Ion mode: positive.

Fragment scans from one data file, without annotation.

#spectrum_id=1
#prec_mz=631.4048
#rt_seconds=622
631.406, 100

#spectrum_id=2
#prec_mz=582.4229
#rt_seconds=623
255.232, 100
582.425, 74

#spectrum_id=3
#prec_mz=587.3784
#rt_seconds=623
587.383, 100

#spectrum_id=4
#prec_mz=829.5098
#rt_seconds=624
829.512, 100

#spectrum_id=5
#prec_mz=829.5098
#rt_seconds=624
519.293, 2
551.284, 3
829.510, 100

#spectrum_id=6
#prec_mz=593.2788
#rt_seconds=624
593.284, 100

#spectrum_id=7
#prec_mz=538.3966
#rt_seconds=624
255.234, 100
538.403, 44

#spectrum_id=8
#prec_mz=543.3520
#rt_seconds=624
543.353, 100

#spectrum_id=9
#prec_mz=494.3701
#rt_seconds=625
255.233, 100
494.370, 21

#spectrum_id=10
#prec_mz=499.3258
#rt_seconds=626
499.326, 100

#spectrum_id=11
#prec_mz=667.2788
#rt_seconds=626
667.279, 100

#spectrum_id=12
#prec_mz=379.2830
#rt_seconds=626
379.283, 100

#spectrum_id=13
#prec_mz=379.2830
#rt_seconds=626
379.286, 100

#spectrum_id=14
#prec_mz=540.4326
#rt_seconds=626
540.428, 100

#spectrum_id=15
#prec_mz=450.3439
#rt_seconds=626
255.233, 100
450.346, 34

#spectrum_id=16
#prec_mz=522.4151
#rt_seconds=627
522.416, 100

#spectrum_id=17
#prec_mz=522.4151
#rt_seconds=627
522.412, 100

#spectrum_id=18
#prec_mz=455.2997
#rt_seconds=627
455.300, 100

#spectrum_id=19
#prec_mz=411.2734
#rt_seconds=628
411.273, 100

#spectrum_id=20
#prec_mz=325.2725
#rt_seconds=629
325.274, 100

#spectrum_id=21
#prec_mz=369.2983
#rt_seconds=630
369.302, 100

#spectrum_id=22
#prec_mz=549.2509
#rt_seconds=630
461.200, 12
476.225, 18
503.250, 15
521.258, 17
549.255, 100

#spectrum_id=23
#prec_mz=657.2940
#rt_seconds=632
657.294, 100

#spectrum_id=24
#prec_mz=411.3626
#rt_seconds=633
411.362, 100

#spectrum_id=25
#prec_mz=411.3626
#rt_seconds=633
147.118, 48
161.134, 72
255.215, 61
271.210, 62
273.226, 100

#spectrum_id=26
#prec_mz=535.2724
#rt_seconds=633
535.274, 100

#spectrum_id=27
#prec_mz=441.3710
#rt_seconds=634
441.374, 100

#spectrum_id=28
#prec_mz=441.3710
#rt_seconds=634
441.284, 91
441.363, 100

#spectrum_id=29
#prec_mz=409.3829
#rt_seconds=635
409.384, 100

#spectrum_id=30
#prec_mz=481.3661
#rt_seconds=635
481.367, 100

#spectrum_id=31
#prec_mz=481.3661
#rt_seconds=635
481.367, 100

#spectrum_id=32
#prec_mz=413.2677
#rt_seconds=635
411.273, 40
413.267, 100

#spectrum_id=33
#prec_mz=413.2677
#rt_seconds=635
413.267, 100
413.326, 60

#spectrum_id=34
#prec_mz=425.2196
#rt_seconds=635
425.220, 100

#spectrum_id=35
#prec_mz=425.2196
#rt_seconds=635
365.194, 17
425.224, 100

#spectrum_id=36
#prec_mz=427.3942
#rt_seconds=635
427.395, 100

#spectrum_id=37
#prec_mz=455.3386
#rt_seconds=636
455.338, 100

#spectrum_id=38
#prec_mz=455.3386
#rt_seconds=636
455.339, 100

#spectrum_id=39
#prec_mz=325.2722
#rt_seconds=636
284.295, 52
325.273, 100

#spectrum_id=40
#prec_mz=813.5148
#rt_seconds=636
519.296, 4
535.289, 4
813.518, 100

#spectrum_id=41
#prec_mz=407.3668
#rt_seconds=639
407.366, 100

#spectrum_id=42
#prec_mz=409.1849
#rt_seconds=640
409.184, 100

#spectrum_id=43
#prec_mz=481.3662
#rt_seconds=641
481.366, 100

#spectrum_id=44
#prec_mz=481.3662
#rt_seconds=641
463.358, 23
481.366, 100

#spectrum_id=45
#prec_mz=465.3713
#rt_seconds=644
465.371, 100

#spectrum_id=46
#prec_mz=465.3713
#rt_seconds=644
465.372, 100

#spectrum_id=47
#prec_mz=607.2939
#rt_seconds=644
607.295, 100

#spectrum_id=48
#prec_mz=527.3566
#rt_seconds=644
527.365, 100

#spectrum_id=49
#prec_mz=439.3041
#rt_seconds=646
439.305, 100

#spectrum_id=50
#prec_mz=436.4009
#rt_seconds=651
436.401, 100

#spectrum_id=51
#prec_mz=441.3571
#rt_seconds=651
441.357, 100

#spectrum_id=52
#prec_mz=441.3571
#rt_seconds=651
441.357, 100

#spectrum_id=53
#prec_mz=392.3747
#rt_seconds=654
392.375, 100

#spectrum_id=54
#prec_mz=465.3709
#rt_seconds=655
465.371, 100

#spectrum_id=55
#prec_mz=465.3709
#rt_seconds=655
465.373, 100

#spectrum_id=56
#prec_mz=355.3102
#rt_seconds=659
355.309, 100

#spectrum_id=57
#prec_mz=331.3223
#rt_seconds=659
331.322, 100

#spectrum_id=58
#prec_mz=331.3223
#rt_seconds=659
57.070, 100
71.086, 40
89.061, 80
107.072, 41
163.136, 40
331.326, 57

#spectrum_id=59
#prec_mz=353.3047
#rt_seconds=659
353.305, 100

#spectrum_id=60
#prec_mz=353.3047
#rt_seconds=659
352.201, 1
353.305, 100

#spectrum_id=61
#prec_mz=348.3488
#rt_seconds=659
348.350, 100

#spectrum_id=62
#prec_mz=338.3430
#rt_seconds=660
338.344, 100

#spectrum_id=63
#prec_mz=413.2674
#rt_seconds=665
413.267, 100
